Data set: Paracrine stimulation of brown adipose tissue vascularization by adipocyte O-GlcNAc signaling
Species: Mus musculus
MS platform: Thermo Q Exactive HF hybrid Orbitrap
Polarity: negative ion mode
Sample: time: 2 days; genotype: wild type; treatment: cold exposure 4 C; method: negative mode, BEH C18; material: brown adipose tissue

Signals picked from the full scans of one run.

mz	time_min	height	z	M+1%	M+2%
377.194	8.20	2.3e4	-	-	-
275.142	8.20	2.2e4	-	-	-
177.165	8.20	2.1e4	-	-	-
511.114	8.20	2.1e4	-	-	-
328.249	8.20	2.0e4	-	-	-
433.099	8.20	2.0e4	-	-	-
465.109	8.20	1.8e4	-	-	-
285.167	8.20	1.7e4	-	-	-
392.130	8.20	1.6e4	-	-	-
437.111	8.20	1.6e4	-	-	-
345.184	8.20	1.6e4	-	-	-
323.127	8.20	1.5e4	-	-	-
291.179	8.20	1.5e4	-	-	-
425.302	8.21	5.2e4	1	23	-
227.165	8.21	4.9e4	-	-	-
267.114	8.21	4.0e4	-	-	-
238.915	8.21	2.3e4	-	-	-
287.222	8.21	2.1e4	-	-	-
253.181	8.22	8.7e4	1	13	-
442.292	8.22	6.9e4	1	28	-
415.273	8.22	2.9e4	1	21	32
284.165	8.22	2.0e4	-	-	-
284.223	8.22	1.5e4	-	-	-
379.210	8.23	2.6e4	-	-	-
395.244	8.24	2.7e4	-	-	-
307.077	8.25	1.5e4	-	-	-
291.160	8.26	4.5e4	1	25	-
249.078	8.26	3.3e4	2	24	-
248.080	8.27	3.1e5	2	25	-
497.167	8.27	1.8e5	1	24	8
587.137	8.27	2.1e4	1	23	-
213.113	8.27	1.7e4	-	-	-
313.238	8.28	3.2e5	1	20	-
519.148	8.28	6.4e4	1	29	-
308.223	8.28	5.1e4	1	21	-
243.196	8.28	3.6e4	-	-	-
360.275	8.28	2.6e4	-	-	-
371.219	8.28	2.3e4	-	-	-
470.993	8.28	2.0e4	-	-	-
381.226	8.28	1.9e4	-	-	-
460.104	8.29	2.9e4	1	25	-
358.255	8.29	2.1e4	-	-	-
316.195	8.29	2.1e4	-	-	-
421.251	8.29	2.1e4	-	-	-
257.176	8.29	1.4e4	-	-	-
397.108	8.30	3.4e5	1	25	3
443.113	8.30	4.4e4	1	26	-
433.085	8.30	2.6e4	1	32	41
171.139	8.30	1.3e4	-	-	-
277.144	8.31	1.2e5	1	19	-
250.181	8.31	1.5e4	-	-	-
345.132	8.31	1.4e4	-	-	-
442.292	8.32	5.2e4	-	-	-
425.302	8.32	2.5e4	-	-	-
415.273	8.32	1.7e4	-	-	-
498.289	8.32	1.5e4	-	-	-
351.218	8.34	1.8e4	-	-	-
308.099	8.34	1.8e4	-	-	-
475.284	8.34	8.8e4	1	21	-
319.191	8.34	6.5e4	1	21	-
385.205	8.34	1.9e4	-	-	-
348.185	8.34	1.8e4	-	-	-
355.195	8.35	1.8e5	1	21	-
274.184	8.35	8.1e4	1	14	-
309.153	8.35	3.5e4	-	-	-
558.285	8.35	2.7e4	1	21	-
342.172	8.35	2.0e4	-	-	-
325.238	8.35	1.9e4	-	-	-
265.181	8.35	1.4e4	-	-	-
423.182	8.35	1.4e4	-	-	-
279.196	8.36	1.2e5	1	17	-
289.087	8.36	5.2e4	1	16	-
344.190	8.36	3.7e4	1	21	-
338.158	8.36	1.4e4	-	-	-
499.284	8.37	2.3e5	1	24	4
249.149	8.37	1.3e5	1	16	-
253.181	8.37	1.3e5	1	16	-
375.021	8.37	2.1e4	-	-	-
374.255	8.37	1.8e4	-	-	-
313.238	8.38	2.7e5	1	19	-
459.202	8.38	4.1e4	1	29	-
449.173	8.38	3.9e4	1	29	41
208.098	8.38	2.8e4	-	-	-
381.226	8.38	2.0e4	-	-	-
298.184	8.39	1.1e5	1	16	-
356.244	8.39	5.0e4	-	-	-
289.148	8.39	3.5e4	-	-	-
177.165	8.40	1.1e5	1	16	-
366.172	8.40	4.4e4	-	-	-
330.174	8.40	3.2e4	-	-	-
383.162	8.40	1.8e4	-	-	-
434.159	8.40	1.7e4	-	-	-
309.207	8.41	1.4e5	1	21	-
385.223	8.41	2.7e4	-	-	-
352.159	8.41	1.6e4	-	-	-
498.289	8.42	6.9e4	-	-	-
431.184	8.42	3.0e4	-	-	-
421.155	8.42	2.2e4	-	-	-
318.917	8.42	1.7e4	-	-	-
250.929	8.42	1.5e4	-	-	-
